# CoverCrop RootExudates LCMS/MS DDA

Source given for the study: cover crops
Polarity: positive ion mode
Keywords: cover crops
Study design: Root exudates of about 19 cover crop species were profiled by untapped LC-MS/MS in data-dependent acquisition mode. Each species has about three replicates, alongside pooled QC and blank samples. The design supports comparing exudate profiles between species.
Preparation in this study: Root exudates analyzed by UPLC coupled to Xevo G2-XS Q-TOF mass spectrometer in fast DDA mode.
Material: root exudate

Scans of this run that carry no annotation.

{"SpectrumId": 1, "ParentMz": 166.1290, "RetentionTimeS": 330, "mz_values": [140.0553, 140.0457, 139.0514, 122.1011, 120.0448, 116.0639, 110.0953, 109.0877, 108.0499, 107.0630, 105.0720, 105.0337, 103.0525, 97.0665, 96.0701, 92.0570, 91.0527, 86.0949, 84.9608, 82.9846, 79.0565, 78.0373, 77.0368, 69.0003, 68.0496, 65.0354], "intensity_values": [159, 45, 59, 64, 109, 66, 52, 59, 47, 111, 62, 43, 55, 47, 47, 69, 92, 50, 1000, 47, 232, 47, 107, 57, 52, 43]}

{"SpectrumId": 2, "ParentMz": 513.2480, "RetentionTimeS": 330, "mz_values": [495.2765, 495.2452, 472.8177, 470.1766, 451.2109, 414.2049, 397.8480, 391.1980, 384.6501, 351.1900, 291.0951, 288.1701, 278.2057, 251.1717, 222.1486, 221.1439, 177.1097, 176.1541, 175.0790, 174.1064, 166.1122, 166.0957, 166.0858, 154.0573, 144.0761, 133.0867, 89.0626, 89.0583], "intensity_values": [215, 170, 184, 163, 268, 176, 477, 188, 176, 184, 184, 213, 188, 205, 473, 238, 448, 193, 226, 180, 180, 322, 302, 205, 1000, 540, 574, 260]}

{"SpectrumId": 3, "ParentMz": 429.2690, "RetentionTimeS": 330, "mz_values": [429.2681, 421.3386, 412.2560, 412.1840, 388.2178, 384.1785, 330.2148, 301.2622, 301.2518, 301.1367, 284.2307, 267.2145, 266.2321, 266.2115, 228.1579, 213.2020, 211.1508, 210.1491, 207.0669, 205.0557, 182.1539, 166.1632, 166.1243, 164.0532, 149.0257, 148.1210, 107.0854, 81.0739], "intensity_values": [197, 118, 151, 208, 125, 127, 131, 102, 101, 132, 97, 144, 231, 422, 106, 104, 130, 1000, 400, 316, 101, 99, 257, 123, 933, 123, 177, 109]}

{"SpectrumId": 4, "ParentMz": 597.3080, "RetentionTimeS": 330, "mz_values": [579.2701, 553.2515, 507.8308, 493.2063, 470.2193, 464.3004, 458.8027, 452.8174, 431.1040, 421.1945, 415.6777, 411.8239, 355.0495, 353.9812, 341.0994, 319.1448, 310.2263, 265.1120, 265.0997, 263.1440, 257.0539, 244.1319, 229.1448, 222.1357, 207.0721, 204.0593, 174.1339, 94.0751], "intensity_values": [411, 327, 308, 411, 308, 374, 1000, 533, 337, 374, 430, 411, 467, 355, 308, 355, 327, 550, 391, 318, 411, 748, 299, 337, 514, 308, 673, 365]}

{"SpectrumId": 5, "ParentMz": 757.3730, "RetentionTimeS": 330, "mz_values": [747.7991, 715.4708, 701.2631, 683.6088, 655.3613, 639.2596, 623.0104, 581.2460, 578.2628, 567.4050, 552.1419, 542.7140, 541.2160, 535.1519, 528.0735, 505.1264, 502.1625, 501.2786, 486.2305, 449.1913, 390.2294, 388.1567, 376.1320, 306.1782, 217.1714, 187.0969, 153.0456, 99.0453], "intensity_values": [544, 1000, 631, 403, 439, 631, 614, 403, 421, 544, 544, 421, 403, 509, 421, 403, 421, 456, 491, 614, 491, 579, 439, 526, 719, 403, 456, 421]}

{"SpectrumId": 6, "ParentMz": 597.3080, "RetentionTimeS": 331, "mz_values": [580.3519, 554.2642, 552.4700, 535.2872, 535.2217, 504.0143, 500.8731, 482.0339, 472.2336, 463.0941, 442.2615, 427.2851, 427.2029, 426.6637, 392.2744, 390.1296, 383.1196, 355.7174, 353.1906, 313.6588, 227.1863, 221.0876, 220.9327, 212.1737, 156.1088, 140.9058, 130.0891, 125.0656], "intensity_values": [631, 569, 631, 523, 600, 615, 707, 769, 831, 477, 585, 538, 554, 477, 461, 461, 477, 538, 677, 600, 1000, 508, 461, 615, 538, 631, 461, 692]}

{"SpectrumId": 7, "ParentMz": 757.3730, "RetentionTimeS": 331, "mz_values": [757.3790, 748.2910, 742.8398, 739.3736, 722.9050, 699.9012, 681.7892, 650.3149, 603.1232, 601.2442, 589.6301, 566.6998, 566.2021, 542.9309, 541.1269, 526.4800, 516.0549, 483.2701, 459.1988, 434.2692, 428.0323, 415.2538, 393.1590, 349.0930, 303.2362, 252.2041, 128.0761, 110.1008], "intensity_values": [1000, 21, 28, 28, 22, 28, 19, 22, 22, 28, 31, 19, 61, 41, 22, 21, 31, 55, 25, 39, 31, 22, 22, 19, 19, 29, 22, 19]}

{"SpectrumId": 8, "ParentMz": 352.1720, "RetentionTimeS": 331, "mz_values": [335.2585, 334.1749, 333.9997, 322.1432, 293.2199, 292.2373, 278.0729, 276.1191, 273.0618, 266.0674, 261.1192, 259.2068, 255.1824, 255.1578, 233.1199, 225.1319, 225.0722, 220.0017, 210.1251, 196.2168, 187.1552, 162.0576, 150.0484, 140.0750, 130.0896, 125.1004, 112.1111, 95.0552], "intensity_values": [607, 851, 351, 351, 425, 1000, 447, 351, 649, 362, 468, 319, 319, 330, 351, 351, 308, 383, 319, 351, 372, 500, 404, 383, 383, 436, 734, 564]}

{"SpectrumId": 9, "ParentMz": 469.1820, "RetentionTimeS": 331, "mz_values": [452.2899, 452.2668, 452.2096, 451.2337, 438.2946, 435.2696, 379.1745, 361.2171, 343.6516, 331.1803, 310.2209, 303.1780, 253.1626, 231.1423, 228.1580, 226.1740, 225.0777, 225.0695, 204.1488, 187.1406, 122.0997, 114.0970, 114.0900, 112.1105, 100.1128, 100.0822, 99.0455, 79.0546], "intensity_values": [725, 525, 913, 525, 600, 589, 488, 525, 513, 600, 863, 513, 925, 888, 750, 488, 538, 638, 588, 625, 825, 540, 600, 588, 1000, 513, 588, 775]}

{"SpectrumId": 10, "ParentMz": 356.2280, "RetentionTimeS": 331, "mz_values": [309.1628, 284.1866, 283.1697, 275.1937, 275.1542, 274.1851, 274.1550, 267.1256, 262.1328, 258.1634, 252.1651, 214.0403, 208.1736, 198.1274, 195.1437, 189.1339, 189.1232, 173.1275, 172.1221, 162.1345, 149.0634, 140.0362, 140.0234, 135.0805, 112.1189, 98.0568, 91.0614, 69.0784], "intensity_values": [287, 324, 273, 489, 410, 683, 518, 295, 525, 619, 338, 1000, 317, 504, 295, 537, 317, 345, 259, 453, 504, 525, 360, 288, 360, 266, 324, 518]}

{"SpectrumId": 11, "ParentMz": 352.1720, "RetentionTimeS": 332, "mz_values": [296.2740, 293.1407, 288.1944, 288.1714, 288.0834, 280.1073, 278.1562, 271.1376, 270.1160, 265.1845, 245.1397, 234.0895, 216.1435, 209.1350, 209.0958, 206.1269, 206.0706, 203.1537, 201.1050, 196.1709, 188.1448, 179.1164, 160.1089, 152.0423, 139.1156, 137.0660, 136.0787, 119.0946], "intensity_values": [360, 607, 348, 531, 449, 697, 405, 405, 472, 416, 382, 382, 483, 427, 393, 618, 371, 1000, 542, 584, 641, 506, 472, 551, 652, 607, 551, 337]}

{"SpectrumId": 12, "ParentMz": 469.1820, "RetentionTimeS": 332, "mz_values": [451.2258, 435.2678, 434.2983, 429.1616, 424.2357, 409.2501, 407.2299, 407.1640, 406.2223, 369.1880, 354.2445, 353.0889, 335.1468, 330.9518, 324.1337, 285.0772, 278.2229, 268.2138, 262.2116, 225.0734, 210.1534, 182.1623, 177.1326, 150.0253, 131.1202, 100.1143, 99.0460, 73.0354], "intensity_values": [438, 663, 449, 418, 944, 449, 416, 741, 472, 1000, 573, 955, 606, 910, 494, 416, 921, 620, 584, 561, 472, 550, 516, 427, 595, 509, 1000, 528]}

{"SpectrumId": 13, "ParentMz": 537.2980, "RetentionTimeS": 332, "mz_values": [537.2924, 520.1636, 490.6936, 483.0162, 478.2218, 464.1726, 393.1101, 392.2145, 372.2715, 365.2106, 359.1854, 351.1322, 345.0986, 326.2959, 319.1371, 305.1043, 293.1720, 285.1503, 275.2127, 249.1462, 241.1924, 228.1627, 174.1499, 154.1219, 149.0236, 125.0952, 114.0965, 101.0622], "intensity_values": [1000, 104, 72, 122, 94, 94, 74, 77, 65, 65, 156, 97, 89, 144, 67, 112, 92, 77, 82, 77, 70, 82, 82, 79, 161, 67, 150, 92]}

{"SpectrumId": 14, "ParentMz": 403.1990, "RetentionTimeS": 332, "mz_values": [386.1605, 379.3018, 376.2125, 358.2210, 345.1526, 344.2403, 343.3158, 303.6890, 303.1832, 303.1681, 283.1838, 272.0949, 246.1466, 242.1463, 241.1529, 241.1415, 241.1303, 237.1223, 229.0459, 223.1363, 152.1541, 151.1176, 135.0805, 133.1043, 127.1338, 114.0921, 103.0636, 102.0554], "intensity_values": [617, 578, 396, 665, 301, 261, 412, 277, 332, 332, 570, 332, 356, 261, 623, 1000, 293, 301, 317, 324, 293, 427, 632, 326, 404, 451, 309, 301]}

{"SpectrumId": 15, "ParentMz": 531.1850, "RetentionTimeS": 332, "mz_values": [514.2700, 488.2333, 467.2663, 460.2755, 459.8286, 416.1661, 384.2067, 384.1877, 375.1967, 373.7173, 373.1945, 358.1276, 341.2553, 332.2108, 310.2302, 305.1995, 272.2128, 265.1209, 236.0535, 210.1778, 210.1496, 207.0764, 207.0656, 205.0955, 197.0666, 149.0268, 147.1016, 110.0634], "intensity_values": [352, 336, 472, 344, 544, 336, 488, 602, 480, 520, 1000, 376, 584, 376, 456, 416, 416, 842, 344, 352, 368, 344, 383, 784, 344, 330, 472, 368]}

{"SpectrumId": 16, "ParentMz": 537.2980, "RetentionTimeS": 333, "mz_values": [537.2936, 528.7828, 501.2431, 490.2042, 478.1839, 467.1280, 465.1901, 426.2821, 402.7369, 388.2006, 376.6822, 371.6522, 353.2442, 349.1730, 346.2108, 325.0856, 249.1160, 242.1553, 241.1226, 238.1164, 225.0960, 209.0524, 207.1411, 202.1450, 193.0915, 162.1101, 133.0980, 112.0741], "intensity_values": [1000, 102, 91, 105, 85, 82, 85, 127, 110, 127, 82, 82, 88, 82, 124, 82, 189, 113, 79, 113, 107, 82, 88, 158, 156, 198, 99, 127]}

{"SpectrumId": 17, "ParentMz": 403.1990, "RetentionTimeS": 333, "mz_values": [386.1981, 386.1633, 363.1710, 362.1762, 361.1611, 321.2227, 321.1316, 253.0863, 241.1415, 237.0867, 230.0961, 223.1330, 220.1395, 220.0746, 215.0504, 213.1421, 211.1137, 211.0658, 208.1069, 201.0227, 179.1061, 171.1218, 165.0861, 135.0799, 133.1025, 120.0842, 114.0932, 100.1188], "intensity_values": [187, 161, 246, 187, 170, 179, 161, 157, 1000, 157, 296, 322, 209, 157, 192, 274, 177, 179, 179, 157, 186, 192, 318, 198, 183, 170, 187, 483]}

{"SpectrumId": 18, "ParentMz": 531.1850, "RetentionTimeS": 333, "mz_values": [505.7957, 471.2968, 453.3387, 452.8175, 449.1865, 423.3257, 415.2119, 400.8024, 384.1829, 381.2916, 375.1852, 374.1668, 368.2746, 354.1993, 275.1556, 265.1283, 265.1109, 250.1211, 228.1672, 226.1992, 225.0649, 208.1405, 207.0773, 147.1005, 138.0984, 133.0897, 112.1101, 89.0642], "intensity_values": [491, 336, 440, 293, 474, 371, 388, 440, 1000, 302, 293, 310, 621, 388, 327, 931, 457, 362, 319, 336, 353, 345, 353, 500, 293, 491, 310, 310]}

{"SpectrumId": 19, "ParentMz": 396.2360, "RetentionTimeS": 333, "mz_values": [396.2386, 378.2249, 378.1687, 340.1929, 321.1235, 316.6762, 315.1750, 314.2207, 311.0920, 258.1576, 237.0993, 207.0652, 205.1340, 196.1337, 193.0821, 192.1189, 181.0807, 176.1242, 147.0905, 147.0764, 145.1025, 138.1364, 121.1051, 114.0920, 112.1154, 105.0754, 93.0774, 93.0624], "intensity_values": [445, 1000, 373, 247, 273, 296, 261, 232, 352, 345, 331, 338, 564, 268, 359, 240, 268, 310, 254, 261, 268, 218, 475, 669, 324, 394, 380, 317]}

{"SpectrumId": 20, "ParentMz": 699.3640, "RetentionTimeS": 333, "mz_values": [699.3731, 687.4199, 682.4727, 681.3266, 663.8569, 658.7711, 643.8108, 638.4540, 619.0999, 607.1573, 598.3250, 579.3922, 527.2051, 498.0471, 495.1223, 484.2499, 474.1359, 455.2706, 428.1609, 307.1627, 303.1765, 289.1084, 196.9952, 184.1422, 184.1293, 184.0830, 123.0782, 87.0489], "intensity_values": [1000, 29, 30, 18, 29, 26, 28, 18, 21, 21, 23, 23, 23, 18, 19, 21, 22, 21, 18, 34, 19, 21, 25, 19, 25, 42, 18, 25]}

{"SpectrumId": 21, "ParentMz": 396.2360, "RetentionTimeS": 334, "mz_values": [396.2397, 378.2764, 378.2580, 356.1828, 334.1304, 318.2650, 318.1436, 315.0477, 314.1327, 308.0671, 307.0745, 299.1295, 293.0996, 277.1841, 247.1024, 246.0974, 206.1606, 205.1236, 196.1372, 174.1489, 166.1162, 164.1494, 156.1400, 151.0810, 137.1006, 114.0915, 114.0551, 112.1146], "intensity_values": [242, 278, 386, 402, 466, 250, 239, 373, 285, 285, 291, 262, 262, 239, 250, 233, 268, 271, 1000, 379, 280, 396, 245, 402, 256, 376, 250, 268]}

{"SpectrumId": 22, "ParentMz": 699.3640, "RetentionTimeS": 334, "mz_values": [694.4648, 690.9602, 681.9737, 673.0118, 659.0767, 641.4575, 627.8616, 622.7714, 585.8987, 578.1386, 571.2168, 552.8301, 548.2142, 542.3954, 539.2819, 492.7766, 471.9373, 471.7253, 441.7349, 429.1909, 354.1823, 300.1232, 287.1532, 228.1655, 177.1204, 133.0900, 112.1125, 89.0613], "intensity_values": [514, 1000, 702, 445, 479, 514, 514, 667, 582, 514, 873, 531, 685, 788, 496, 462, 514, 959, 496, 496, 565, 445, 445, 514, 496, 634, 667, 462]}

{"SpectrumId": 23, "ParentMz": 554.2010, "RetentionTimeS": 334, "mz_values": [537.3632, 537.2960, 536.4851, 536.3588, 527.6461, 506.2622, 499.1413, 496.1546, 488.8824, 453.3353, 406.1985, 396.0842, 392.6611, 367.2409, 348.1527, 345.1428, 339.0891, 330.1509, 308.2327, 297.0458, 253.1896, 232.0748, 232.0648, 221.1426, 196.1699, 114.0901, 80.0575, 70.0709], "intensity_values": [212, 243, 380, 218, 363, 324, 441, 346, 313, 274, 251, 357, 408, 363, 330, 771, 257, 1000, 212, 207, 229, 589, 245, 196, 212, 229, 263, 279]}

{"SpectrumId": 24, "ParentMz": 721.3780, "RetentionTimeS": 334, "mz_values": [721.3874, 690.9541, 681.3744, 681.2381, 678.4349, 648.2205, 641.3278, 638.2565, 632.2787, 616.1394, 606.6299, 586.1557, 574.9720, 573.8169, 554.7828, 548.2844, 545.1552, 507.2016, 470.5152, 390.1814, 371.2321, 343.6982, 307.0600, 301.1785, 287.1710, 287.1327, 148.0804, 133.0865], "intensity_values": [1000, 15, 13, 17, 16, 11, 12, 28, 14, 15, 12, 14, 12, 13, 14, 23, 15, 17, 13, 13, 20, 13, 15, 17, 12, 16, 11, 16]}

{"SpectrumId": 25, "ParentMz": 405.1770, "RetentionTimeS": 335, "mz_values": [365.1571, 365.1229, 364.1911, 364.1531, 364.1352, 347.2078, 332.7252, 318.2520, 300.0933, 288.1980, 281.1680, 280.1552, 278.1125, 269.3350, 256.1406, 230.1198, 219.0964, 209.9569, 196.1785, 192.0546, 182.1514, 157.0696, 155.0077, 123.0800, 114.1002, 114.0927, 112.1215, 112.1157], "intensity_values": [542, 433, 516, 367, 433, 616, 500, 825, 533, 1000, 408, 608, 467, 375, 341, 575, 358, 400, 608, 341, 408, 600, 375, 367, 684, 425, 470, 550]}

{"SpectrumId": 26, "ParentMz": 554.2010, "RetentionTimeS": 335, "mz_values": [536.3521, 509.8919, 506.3503, 495.1361, 492.2488, 478.1425, 475.5654, 460.2747, 429.2350, 410.3317, 374.1974, 369.1796, 355.2120, 345.1474, 340.6740, 337.2117, 330.1659, 330.1506, 326.1600, 323.2391, 311.2441, 303.1057, 294.2210, 289.1385, 279.0820, 247.0682, 232.0760, 227.1781], "intensity_values": [548, 442, 433, 664, 452, 423, 471, 462, 933, 423, 539, 433, 491, 1000, 1000, 433, 580, 774, 452, 471, 596, 616, 876, 548, 481, 640, 971, 510]}

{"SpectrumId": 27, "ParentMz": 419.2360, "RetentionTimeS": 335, "mz_values": [412.4859, 401.2101, 379.1514, 378.2016, 360.2153, 337.1497, 327.1987, 327.1422, 326.2894, 310.1810, 309.2530, 309.1339, 265.1118, 265.1012, 255.1689, 231.1397, 227.1783, 208.0768, 207.0666, 205.1002, 185.1008, 159.0770, 156.1831, 149.0221, 123.0837, 114.0893, 111.0802, 100.1134], "intensity_values": [295, 318, 318, 341, 279, 310, 271, 271, 279, 334, 295, 264, 264, 675, 357, 395, 312, 326, 1000, 876, 287, 256, 318, 504, 310, 644, 271, 419]}

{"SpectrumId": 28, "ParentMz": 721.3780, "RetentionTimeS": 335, "mz_values": [705.4696, 703.3585, 691.2747, 667.3310, 662.2396, 661.0099, 652.3584, 640.9034, 603.6927, 586.3107, 580.2355, 574.3542, 569.2324, 565.7267, 565.1863, 551.2397, 474.2172, 416.1979, 410.2563, 401.2738, 378.0882, 333.1329, 292.2105, 272.2247, 227.1747, 187.1305, 149.0289, 133.0914], "intensity_values": [351, 242, 383, 227, 390, 265, 273, 234, 227, 554, 1000, 687, 250, 320, 219, 367, 492, 219, 273, 219, 297, 265, 227, 242, 500, 211, 219, 359]}

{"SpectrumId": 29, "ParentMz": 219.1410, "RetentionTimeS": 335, "mz_values": [204.1565, 203.1430, 201.0479, 188.1108, 173.1321, 162.0931, 161.1362, 160.1249, 159.1166, 157.1068, 155.0916, 147.1154, 147.0860, 147.0795, 141.0135, 133.1080, 133.1001, 132.0826, 121.1044, 121.0976, 119.0839, 117.0732, 105.0771, 105.0704, 94.0819, 91.0562, 79.0553, 77.0383], "intensity_values": [133, 1000, 109, 280, 185, 153, 264, 183, 114, 146, 126, 133, 237, 190, 131, 138, 528, 355, 234, 172, 266, 138, 126, 154, 185, 179, 107, 135]}

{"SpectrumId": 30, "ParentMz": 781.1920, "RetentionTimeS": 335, "mz_values": [781.1970, 765.4553, 751.3695, 749.2250, 747.4500, 682.2271, 658.9372, 653.0594, 631.4080, 578.2354, 568.2323, 564.0803, 560.2898, 542.2589, 515.6755, 500.7097, 485.0973, 431.2752, 403.7134, 380.1568, 337.0863, 297.0960, 232.9803, 221.1355, 219.1247, 133.0831, 121.0292, 87.0483], "intensity_values": [1000, 71, 20, 16, 16, 18, 28, 21, 19, 67, 18, 28, 26, 25, 20, 39, 16, 19, 19, 16, 22, 16, 27, 21, 35, 53, 16, 16]}
